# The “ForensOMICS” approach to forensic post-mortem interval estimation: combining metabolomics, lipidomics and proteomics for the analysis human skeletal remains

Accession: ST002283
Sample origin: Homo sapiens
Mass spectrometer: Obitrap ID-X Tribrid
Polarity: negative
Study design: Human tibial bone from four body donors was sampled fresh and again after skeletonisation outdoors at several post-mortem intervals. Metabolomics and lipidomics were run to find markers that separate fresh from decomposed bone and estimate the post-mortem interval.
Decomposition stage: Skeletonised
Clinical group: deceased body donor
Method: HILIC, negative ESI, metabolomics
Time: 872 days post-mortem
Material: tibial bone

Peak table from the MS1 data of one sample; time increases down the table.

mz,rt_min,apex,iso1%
1011.706,8.57,1.9e5,65
954.690,8.57,1.8e5,-
649.550,8.57,1.7e5,65
884.651,8.57,1.7e5,-
888.656,8.57,9.9e4,-
707.525,8.57,9.6e4,55
1115.718,8.57,6.8e4,-
704.547,8.57,6.7e4,-
1076.837,8.57,5.6e4,-
874.643,8.57,5.3e4,-
864.694,8.57,5.1e4,-
1095.686,8.57,4.9e4,-
790.404,8.57,4.5e4,-
564.532,8.58,1.2e5,42
905.666,8.58,8.5e4,-
1176.081,8.58,8.0e4,71
903.693,8.58,6.4e4,-
1101.854,8.58,5.2e4,-
891.730,8.59,4.7e4,-
875.683,8.60,2.6e5,46
1037.715,8.60,7.9e4,-
642.376,8.61,1.8e5,-
978.690,8.61,1.4e5,-
1073.745,8.61,1.1e5,-
733.438,8.61,6.8e4,-
720.583,8.61,6.7e4,-
887.665,8.61,6.1e4,-
1086.747,8.61,4.5e4,-
1102.856,8.61,4.5e4,-
857.671,8.61,2.0e5,49
826.640,8.61,1.3e5,61
759.612,8.61,1.3e5,74
911.640,8.61,1.1e5,-
932.685,8.61,1.1e5,-
1064.728,8.61,8.6e4,-
719.578,8.61,8.0e4,-
452.311,8.61,5.0e4,-
973.611,8.61,4.9e4,-
1127.715,8.62,5.0e4,-
798.617,8.63,4.3e4,-
